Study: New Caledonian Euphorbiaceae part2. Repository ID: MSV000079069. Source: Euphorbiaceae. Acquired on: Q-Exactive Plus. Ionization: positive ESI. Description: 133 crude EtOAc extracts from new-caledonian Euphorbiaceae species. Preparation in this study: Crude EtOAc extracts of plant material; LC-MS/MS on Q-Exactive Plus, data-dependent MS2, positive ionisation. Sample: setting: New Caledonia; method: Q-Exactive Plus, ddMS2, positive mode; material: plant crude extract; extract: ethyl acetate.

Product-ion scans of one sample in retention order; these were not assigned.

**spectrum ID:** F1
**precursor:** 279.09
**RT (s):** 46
• 71.0861,0.038
• 149.0233,1.000
• 150.0274,0.040
• 205.8863,0.044
• 219.0562,0.058
• 279.0934,0.269
//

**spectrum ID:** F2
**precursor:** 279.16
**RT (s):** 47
• 71.0860,0.064
• 107.1209,0.037
• 149.0234,1.000
• 151.0734,0.032
• 219.0558,0.038
• 236.2980,0.033
//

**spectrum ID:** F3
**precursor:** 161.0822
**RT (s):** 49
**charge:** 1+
• 54.0345,0.060
• 67.0297,0.065
• 68.0500,0.208
• 79.0295,0.146
• 92.0498,0.054
• 93.0451,0.365
• 95.0607,0.088
• 96.0447,0.116
• 119.0605,0.113
• 120.0557,0.615
• 121.0636,0.433
• 133.0635,0.051
• 134.0713,0.212
• 161.0821,1.000
//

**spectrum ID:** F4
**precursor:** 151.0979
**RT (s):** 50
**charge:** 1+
• 67.0297,0.147
• 68.0330,0.082
• 68.0501,0.112
• 69.0453,0.140
• 82.0656,0.044
• 83.0608,0.091
• 84.0561,0.071
• 97.0764,0.043
• 109.0765,0.161
• 110.0716,0.503
• 111.0794,0.811
• 124.0871,0.161
• 134.0712,0.119
• 151.0976,1.000
//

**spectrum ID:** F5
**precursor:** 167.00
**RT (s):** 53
• 61.0113,0.311
• 78.0140,0.183
• 79.0218,0.481
• 90.9481,0.128
• 115.9642,0.144
• 116.9093,0.171
• 120.0810,0.286
• 134.9198,0.833
• 139.0003,0.208
• 141.0160,0.143
• 142.9669,0.498
• 143.9671,0.160
• 152.9303,0.189
• 157.0110,1.000
//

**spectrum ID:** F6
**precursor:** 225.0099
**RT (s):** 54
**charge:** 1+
• 55.9351,0.138
• 61.0113,0.174
• 62.0191,1.000
• 64.0148,0.083
• 71.9299,0.204
• 72.9377,0.100
• 90.9481,0.133
• 118.9251,0.111
• 134.9562,0.081
• 137.0118,0.224
• 146.9959,0.125
• 155.0222,0.090
• 165.0067,0.759
• 183.0173,0.077
//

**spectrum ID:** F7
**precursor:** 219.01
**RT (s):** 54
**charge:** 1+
• 61.0113,0.248
• 134.9562,0.523
• 140.9961,0.056
• 150.9510,0.362
• 152.9668,0.175
• 157.0110,0.584
• 158.0143,0.136
• 159.0066,1.000
• 168.9619,0.074
• 174.9515,0.096
• 178.9461,0.104
• 192.9621,0.652
• 200.9993,0.057
• 219.0100,0.111
//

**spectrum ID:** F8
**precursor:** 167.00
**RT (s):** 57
• 61.0113,0.288
• 71.9299,0.076
• 78.0139,0.095
• 79.0218,0.335
• 90.9481,0.096
• 116.9094,0.144
• 120.0810,0.077
• 134.9198,0.733
• 139.0003,0.203
• 141.0159,0.178
• 142.9669,0.500
• 143.9671,0.132
• 152.9302,0.200
• 157.0110,1.000
//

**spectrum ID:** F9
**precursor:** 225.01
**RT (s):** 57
• 55.9350,0.114
• 61.0113,0.141
• 62.0192,1.000
• 64.0150,0.081
• 71.9298,0.158
• 72.9375,0.089
• 90.9481,0.104
• 118.9249,0.099
• 137.0119,0.279
• 146.9960,0.129
• 155.0220,0.100
• 165.0067,0.834
• 166.0077,0.084
• 183.0172,0.099
//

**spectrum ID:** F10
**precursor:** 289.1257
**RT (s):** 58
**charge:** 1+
• 61.0113,0.055
• 95.9374,0.036
• 139.0387,0.062
• 289.1258,1.000
//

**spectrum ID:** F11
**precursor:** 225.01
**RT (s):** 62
• 55.9351,0.111
• 61.0113,0.121
• 62.0192,0.980
• 71.9298,0.181
• 90.9482,0.107
• 105.9174,0.094
• 118.9250,0.104
• 134.9563,0.078
• 137.0118,0.313
• 146.9957,0.163
• 155.0222,0.101
• 165.0067,1.000
• 166.0075,0.081
• 183.0166,0.090
//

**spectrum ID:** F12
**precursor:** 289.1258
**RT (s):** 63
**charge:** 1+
• 73.0280,0.059
• 98.0799,0.058
• 289.1245,1.000
//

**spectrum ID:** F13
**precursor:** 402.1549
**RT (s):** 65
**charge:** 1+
• 70.0657,1.000
• 100.9798,0.020
• 138.8945,0.016
• 139.0386,0.107
• 163.0400,0.032
• 177.0545,0.634
• 178.0574,0.035
• 181.0498,0.040
• 244.1567,0.018
• 246.9386,0.020
• 323.9081,0.077
• 345.0959,0.076
• 377.7408,0.017
• 402.1549,0.021
//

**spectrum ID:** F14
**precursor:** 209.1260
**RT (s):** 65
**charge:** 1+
• 79.0216,0.047
• 81.0704,0.479
• 107.0853,0.040
• 134.9197,0.107
• 145.0678,0.265
• 157.0113,0.047
• 167.9546,0.109
• 174.9855,0.038
• 184.9686,0.059
• 185.9279,0.445
• 185.9646,0.155
• 186.9269,0.051
• 203.9384,1.000
• 209.1260,0.656
//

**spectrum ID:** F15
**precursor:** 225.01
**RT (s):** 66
• 55.9351,0.129
• 61.0114,0.146
• 62.0191,0.872
• 71.9299,0.183
• 72.9377,0.085
• 90.9481,0.110
• 118.9251,0.086
• 137.0117,0.268
• 146.9961,0.191
• 155.0221,0.102
• 165.0067,1.000
• 165.0551,0.075
• 166.0079,0.093
• 183.0170,0.150
//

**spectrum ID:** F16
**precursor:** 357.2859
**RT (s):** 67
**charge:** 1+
• 61.0113,0.032
• 96.0810,0.138
• 113.1074,0.055
• 114.0915,0.971
• 131.1179,0.346
• 132.0441,0.023
• 209.1652,0.231
• 226.1912,0.102
• 227.1751,1.000
• 244.2020,0.535
• 322.2494,0.113
• 339.2741,0.130
• 340.2587,0.382
• 357.2852,0.445
//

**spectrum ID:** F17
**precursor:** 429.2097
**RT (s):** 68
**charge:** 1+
• 55.3934,0.046
• 64.3649,0.120
• 64.3685,0.539
• 96.7673,0.099
• 107.3417,0.052
• 118.6915,0.052
• 169.7598,0.049
• 218.6778,0.056
• 319.0360,0.048
• 429.2091,1.000
//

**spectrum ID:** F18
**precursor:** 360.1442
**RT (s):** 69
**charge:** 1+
• 58.0658,0.036
• 70.0657,1.000
• 71.0691,0.010
• 127.0390,0.015
• 177.0545,0.522
• 178.0570,0.014
• 179.0338,0.013
• 285.0744,0.012
• 303.0860,0.291
• 304.0869,0.012
• 360.1437,0.014
//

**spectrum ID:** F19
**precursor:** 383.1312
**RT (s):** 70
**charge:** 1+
• 81.8681,0.019
• 221.0778,0.035
• 317.0995,0.019
• 383.1306,1.000
//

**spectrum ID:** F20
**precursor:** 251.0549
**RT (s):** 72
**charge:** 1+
• 119.0492,0.037
• 147.0440,0.136
• 149.0597,0.068
• 173.0231,0.099
• 175.0393,0.164
• 177.0544,0.341
• 190.0261,0.078
• 191.0341,0.255
• 205.0494,1.000
• 206.0535,0.096
• 219.0287,0.377
• 233.0444,0.630
• 233.1262,0.188
• 234.0476,0.035
//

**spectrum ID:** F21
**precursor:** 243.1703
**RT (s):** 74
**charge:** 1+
• 67.0548,0.015
• 84.9602,0.025
• 85.0653,0.397
• 86.0687,0.011
• 96.0812,0.014
• 113.0600,0.281
• 114.0636,0.012
• 114.0915,1.000
• 115.0948,0.041
• 119.0492,0.013
• 131.1179,0.141
• 197.0595,0.026
• 208.1333,0.034
• 243.1710,0.018
//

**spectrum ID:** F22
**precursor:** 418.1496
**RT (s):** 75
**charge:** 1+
• 64.0124,0.124
• 64.0161,0.025
• 70.0657,1.000
• 153.0184,0.013
• 165.0538,0.011
• 177.0545,0.492
• 178.0573,0.017
• 179.0363,0.014
• 189.0544,0.017
• 298.2076,0.010
• 315.0827,0.013
• 343.0805,0.154
• 361.0926,0.014
//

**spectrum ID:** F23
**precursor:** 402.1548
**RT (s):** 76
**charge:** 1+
• 70.0657,1.000
• 71.0689,0.012
• 139.0389,0.127
• 163.0387,0.035
• 177.0545,0.558
• 178.0576,0.026
• 181.0497,0.065
• 234.1127,0.029
• 323.9075,0.035
• 345.0965,0.074
• 402.1499,0.010
//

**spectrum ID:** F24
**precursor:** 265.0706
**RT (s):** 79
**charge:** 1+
• 57.0705,0.095
• 79.0218,0.067
• 139.0389,1.000
• 142.9505,0.275
• 163.0389,0.106
• 177.0547,0.074
• 191.0700,0.108
• 201.0542,0.091
• 203.0341,0.093
• 219.0648,0.155
• 221.0444,0.500
• 229.0493,0.106
• 247.0598,0.096
• 265.0703,0.527
//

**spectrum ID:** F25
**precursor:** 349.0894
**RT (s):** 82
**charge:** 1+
• 55.0549,0.038
• 64.9709,0.241
• 70.9910,0.031
• 98.9393,0.033
• 147.0428,0.040
• 171.9349,0.037
• 185.0420,1.000
• 187.0366,0.297
• 234.9898,0.159
• 349.0887,0.181
//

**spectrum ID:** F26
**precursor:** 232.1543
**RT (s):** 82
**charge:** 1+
• 55.0549,0.053
• 69.0706,0.033
• 83.0495,0.029
• 96.0811,0.046
• 97.0650,0.018
• 101.0600,0.050
• 114.0915,1.000
• 115.0757,0.035
• 115.0949,0.037
• 132.1019,0.160
• 214.1436,0.241
• 215.1471,0.023
//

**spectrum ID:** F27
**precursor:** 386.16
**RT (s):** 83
• 70.0657,1.000
• 123.0441,0.087
• 147.0438,0.049
• 165.0539,0.061
• 175.0756,0.016
• 177.0545,0.649
• 178.0579,0.019
• 207.0649,0.010
• 225.1095,0.013
• 234.1135,0.012
• 329.1011,0.100
//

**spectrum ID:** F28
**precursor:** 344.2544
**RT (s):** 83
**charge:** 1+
• 69.0704,0.020
• 89.0601,0.048
• 96.0811,0.054
• 114.0916,1.000
• 115.0949,0.024
• 131.1180,0.181
• 133.0861,0.020
• 214.1440,0.030
• 226.1916,0.023
• 227.1752,0.350
• 228.1591,0.125
• 244.2017,0.118
• 326.2434,0.143
• 327.2271,0.108
//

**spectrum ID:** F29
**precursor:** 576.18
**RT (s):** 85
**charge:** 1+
• 135.0055,0.168
• 185.0422,0.268
• 186.0447,0.015
• 233.0422,0.425
• 234.0457,0.080
• 297.0580,1.000
• 298.0617,0.255
• 301.1057,0.018
• 368.1231,0.064
• 369.1306,0.225
• 370.1353,0.085
• 531.1839,0.510
• 532.1871,0.375
• 533.1870,0.038
//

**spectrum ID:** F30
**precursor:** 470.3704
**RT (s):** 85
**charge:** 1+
• 96.0811,0.303
• 114.0916,1.000
• 131.1180,0.184
• 209.1647,0.456
• 226.1914,0.226
• 227.1754,0.967
• 228.1594,0.145
• 244.2020,0.467
• 322.2487,0.366
• 340.2590,0.425
• 357.2861,0.514
• 452.3615,0.177
• 453.3450,0.233
• 470.3710,0.453
//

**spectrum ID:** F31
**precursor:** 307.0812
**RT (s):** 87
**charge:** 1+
• 121.0284,0.199
• 133.0649,0.181
• 147.0440,0.513
• 161.0596,1.000
• 173.0596,0.280
• 177.0547,0.173
• 189.0545,0.729
• 191.0338,0.331
• 199.0753,0.159
• 201.0546,0.705
• 213.0550,0.144
• 215.0700,0.220
• 229.0492,0.223
• 243.0654,0.197
//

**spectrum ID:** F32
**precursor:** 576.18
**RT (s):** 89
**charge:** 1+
• 85.0289,0.012
• 135.0055,0.151
• 185.0422,0.248
• 186.0459,0.013
• 297.0581,1.000
• 298.0616,0.203
• 299.0620,0.013
• 369.1317,0.019
• 475.1154,0.013
• 501.1311,0.011
• 531.1838,0.070
• 532.1859,0.053
//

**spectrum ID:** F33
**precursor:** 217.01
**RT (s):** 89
• 61.0113,0.122
• 139.0004,0.076
• 144.0808,0.202
• 157.0110,1.000
• 174.9853,0.018
• 199.0043,0.025
//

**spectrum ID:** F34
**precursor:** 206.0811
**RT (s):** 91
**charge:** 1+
• 67.0548,0.072
• 95.0495,0.116
• 96.0446,0.025
• 108.0811,0.060
• 110.0603,0.059
• 119.0496,0.021
• 122.0966,0.026
• 147.0441,0.021
• 150.0913,0.248
• 151.0945,0.012
• 175.0391,0.019
• 178.0862,1.000
• 179.0896,0.056
• 206.0811,0.389
//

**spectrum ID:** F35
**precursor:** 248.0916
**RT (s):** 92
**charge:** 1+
• 81.0340,0.491
• 109.0287,0.970
• 140.0706,0.214
• 152.0706,1.000
• 164.0704,0.190
• 170.9146,0.101
• 178.0863,0.111
• 188.9245,0.175
• 192.1022,0.132
• 202.0861,0.283
• 218.0818,0.128
• 220.0969,0.097
• 230.0806,0.104
• 248.0913,0.357
//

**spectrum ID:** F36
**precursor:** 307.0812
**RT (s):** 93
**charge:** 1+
• 121.0285,0.193
• 147.0439,0.596
• 161.0597,1.000
• 173.0594,0.265
• 177.0540,0.238
• 185.0599,0.163
• 189.0547,0.867
• 191.0343,0.305
• 199.0753,0.165
• 201.0547,0.591
• 213.0542,0.172
• 215.0708,0.264
• 229.0495,0.193
• 243.0653,0.217
//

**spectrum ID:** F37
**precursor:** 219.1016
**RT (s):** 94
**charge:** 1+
• 129.0699,0.114
• 131.0856,0.270
• 141.0698,0.155
• 157.0647,0.210
• 159.0064,0.168
• 159.0804,0.262
• 169.0647,0.156
• 174.0675,0.471
• 175.0748,0.095
• 186.0675,0.111
• 189.0909,1.000
• 192.9623,0.105
• 201.0910,0.394
• 219.1016,0.407
//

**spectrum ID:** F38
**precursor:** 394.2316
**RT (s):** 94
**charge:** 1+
• 266.1837,0.318
• 267.1873,0.014
• 377.2044,0.007
• 394.2313,1.000
//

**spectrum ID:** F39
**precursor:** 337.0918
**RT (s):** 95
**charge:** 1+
• 177.0548,0.847
• 191.0702,1.000
• 197.0600,0.251
• 203.0704,0.332
• 207.0651,0.318
• 214.0627,0.237
• 215.0700,0.277
• 217.0501,0.294
• 219.0652,0.567
• 229.0857,0.375
• 231.0650,0.496
• 243.0650,0.304
• 245.0816,0.230
• 273.0761,0.227
//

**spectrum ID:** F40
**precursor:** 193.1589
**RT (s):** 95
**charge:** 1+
• 55.0550,0.171
• 69.0705,0.189
• 81.0704,0.135
• 83.0496,0.234
• 95.0860,0.309
• 107.0860,0.121
• 109.1014,0.330
• 119.0857,0.444
• 133.1013,0.639
• 135.1169,0.314
• 137.0960,0.286
• 147.1168,0.132
• 175.1482,1.000
• 193.1588,0.401
//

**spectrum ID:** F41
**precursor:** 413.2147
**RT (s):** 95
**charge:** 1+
• 86.8822,0.016
• 97.0030,0.014
• 115.0078,0.015
• 187.7986,0.017
• 203.0520,0.145
• 210.0016,0.014
• 413.2106,1.000
//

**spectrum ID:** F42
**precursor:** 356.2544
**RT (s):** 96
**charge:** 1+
• 85.0652,0.104
• 95.0494,0.019
• 96.0811,0.069
• 113.0599,0.081
• 113.1079,0.029
• 114.0915,1.000
• 115.0950,0.033
• 131.1179,0.113
• 190.1228,0.043
• 207.1491,0.023
• 208.1333,0.175
• 226.1910,0.021
• 227.1752,0.115
• 244.2017,0.048
//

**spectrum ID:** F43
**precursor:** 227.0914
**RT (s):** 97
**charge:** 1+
• 55.0185,0.042
• 73.0290,0.384
• 85.0651,0.023
• 95.0495,0.049
• 114.0913,0.062
• 123.0441,0.111
• 140.0468,0.390
• 155.0702,0.357
• 165.0060,0.045
• 167.0034,0.079
• 167.0705,0.039
• 181.0494,1.000
• 182.0528,0.047
• 209.0808,0.120
//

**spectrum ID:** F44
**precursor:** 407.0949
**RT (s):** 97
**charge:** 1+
• 65.0523,0.077
• 185.0422,0.076
• 230.0189,0.111
• 245.0419,1.000
• 246.0454,0.066
• 252.0028,0.010
• 289.9162,0.011
• 349.1829,0.066
• 398.7797,0.012
• 407.0943,0.126
//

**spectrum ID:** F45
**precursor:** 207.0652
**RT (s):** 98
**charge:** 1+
• 91.0546,0.472
• 95.0859,0.553
• 107.0857,0.187
• 119.0493,1.000
• 119.0854,0.252
• 123.0806,0.451
• 147.0440,0.860
• 147.1166,0.207
• 149.0961,0.246
• 161.1321,0.164
• 175.0389,0.797
• 184.9693,0.485
• 189.1272,0.260
• 207.0649,0.284
//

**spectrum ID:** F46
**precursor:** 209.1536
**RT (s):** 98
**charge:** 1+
• 83.0496,0.178
• 95.0859,0.144
• 97.1016,0.259
• 107.0858,0.307
• 121.1013,0.213
• 125.0962,1.000
• 149.0960,0.424
• 149.1323,0.159
• 151.1116,0.338
• 153.0909,0.213
• 163.1479,0.154
• 191.1429,0.239
• 203.9382,0.157
• 209.1533,0.371
//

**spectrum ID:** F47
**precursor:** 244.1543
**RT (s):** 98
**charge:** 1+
• 85.0653,0.761
• 86.0688,0.022
• 113.0600,0.445
• 114.0634,0.016
• 114.0916,1.000
• 115.0757,0.015
• 115.0949,0.045
• 132.1020,0.173
• 166.9959,0.031
• 185.0063,0.019
//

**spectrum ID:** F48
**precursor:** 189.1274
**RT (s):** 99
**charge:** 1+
• 69.0341,0.078
• 105.0702,0.098
• 119.0857,0.259
• 133.1014,0.097
• 144.9471,0.089
• 145.1010,0.068
• 147.0805,0.162
• 147.1168,0.258
• 156.0933,0.143
• 161.0963,0.071
• 161.1324,0.205
• 171.1167,0.373
• 174.1039,0.236
• 189.1273,1.000
//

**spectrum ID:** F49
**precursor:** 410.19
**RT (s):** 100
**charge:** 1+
• 64.0680,0.194
• 138.0551,0.062
• 159.0231,0.020
• 171.1177,0.012
• 176.0796,0.013
• 176.1368,0.012
• 179.8310,0.012
• 185.0425,0.025
• 187.0181,0.012
• 203.0532,0.109
• 247.1308,0.028
• 355.2169,0.012
• 410.1868,1.000
//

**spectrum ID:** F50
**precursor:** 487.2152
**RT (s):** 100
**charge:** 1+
• 80.8932,0.007
• 121.0647,0.006
• 333.0787,0.139
• 335.0949,0.041
• 355.1718,0.011
• 472.5034,0.007
• 487.2150,1.000
//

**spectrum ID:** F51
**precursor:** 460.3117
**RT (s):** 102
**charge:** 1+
• 64.0500,0.357
• 89.0602,1.000
• 133.0861,0.337
• 166.1724,0.021
//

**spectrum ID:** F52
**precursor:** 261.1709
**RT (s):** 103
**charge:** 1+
• 63.8927,0.219
• 63.8964,0.043
• 72.0813,0.096
• 114.1028,0.836
• 115.0868,0.124
• 131.0493,1.000
• 132.0525,0.054
• 192.9619,0.024
• 201.1387,0.296
• 202.1225,0.468
• 203.1260,0.033
• 219.1487,0.031
• 244.1445,0.208
• 261.1707,0.194
//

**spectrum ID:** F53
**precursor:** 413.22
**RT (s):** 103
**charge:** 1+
• 68.0701,0.018
• 97.8871,0.022
• 118.0046,0.020
• 203.0529,0.091
• 251.1261,0.028
• 390.9777,0.034
• 413.2155,1.000
//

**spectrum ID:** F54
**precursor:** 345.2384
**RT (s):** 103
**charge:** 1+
• 55.0548,0.035
• 63.9430,0.090
• 69.0704,0.035
• 96.0813,0.064
• 114.0916,1.000
• 115.0756,0.034
• 132.1020,0.183
• 137.0598,0.102
• 214.1444,0.030
• 227.1752,0.081
• 228.1593,0.579
• 229.1628,0.028
• 245.1859,0.146
• 327.2275,0.229
//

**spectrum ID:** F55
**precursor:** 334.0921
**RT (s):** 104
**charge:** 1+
• 171.0312,0.112
• 214.0496,0.992
• 215.1276,0.326
• 228.0297,0.045
• 233.0426,0.037
• 242.0443,1.000
• 243.0508,0.157
• 245.0318,0.125
• 259.0475,0.161
• 260.0551,0.089
• 261.0390,0.142
• 270.0389,0.208
• 287.0418,0.038
• 302.0653,0.239
//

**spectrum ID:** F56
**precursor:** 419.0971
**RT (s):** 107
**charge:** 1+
• 55.0187,0.120
• 123.0443,1.000
• 153.0183,0.104
• 165.0183,0.380
• 203.0339,0.094
• 215.0341,0.104
• 219.0288,0.315
• 231.0290,0.343
• 249.0395,0.272
• 271.0599,0.097
• 297.0758,0.285
• 325.0707,0.462
• 327.0864,0.099
• 355.0811,0.111
//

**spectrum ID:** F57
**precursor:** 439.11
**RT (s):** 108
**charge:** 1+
• 73.0290,1.000
• 74.0324,0.182
• 123.0443,0.448
• 124.0476,0.191
• 149.0235,0.252
• 150.0266,0.135
• 153.0183,0.519
• 154.0217,0.255
• 165.0186,0.130
• 195.0290,0.174
• 231.0649,0.163
• 232.0687,0.241
• 259.0601,0.264
• 260.0635,0.435
//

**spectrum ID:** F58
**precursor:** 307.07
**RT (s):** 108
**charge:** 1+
• 123.0442,0.592
• 124.0475,0.445
• 149.0233,0.707
• 150.0266,0.686
• 153.0182,0.774
• 154.0215,0.698
• 155.0227,0.122
• 167.0339,0.135
• 168.0372,0.162
• 231.0650,0.220
• 232.0685,1.000
• 233.0705,0.180
• 242.0528,0.133
• 260.0633,0.363
//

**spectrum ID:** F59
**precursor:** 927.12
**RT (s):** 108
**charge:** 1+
• 330.9893,0.185
• 340.9739,0.163
• 357.9770,0.137
• 358.9846,0.727
• 376.9953,0.452
• 395.0060,0.240
• 443.0060,0.171
• 492.9845,0.222
• 493.9888,0.124
• 510.9959,1.000
• 511.9990,0.388
• 599.0228,0.106
• 616.0282,0.115
• 627.0206,0.173
//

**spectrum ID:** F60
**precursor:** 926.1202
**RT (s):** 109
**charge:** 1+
• 330.9894,0.082
• 340.9735,0.085
• 357.9768,0.126
• 358.9846,0.337
• 376.9957,0.208
• 395.0070,0.087
• 492.9849,0.240
• 510.9963,1.000
• 511.9994,0.136
• 598.0194,0.117
• 616.0306,0.125
• 626.0144,0.072
• 627.0239,0.087
• 644.0240,0.064
//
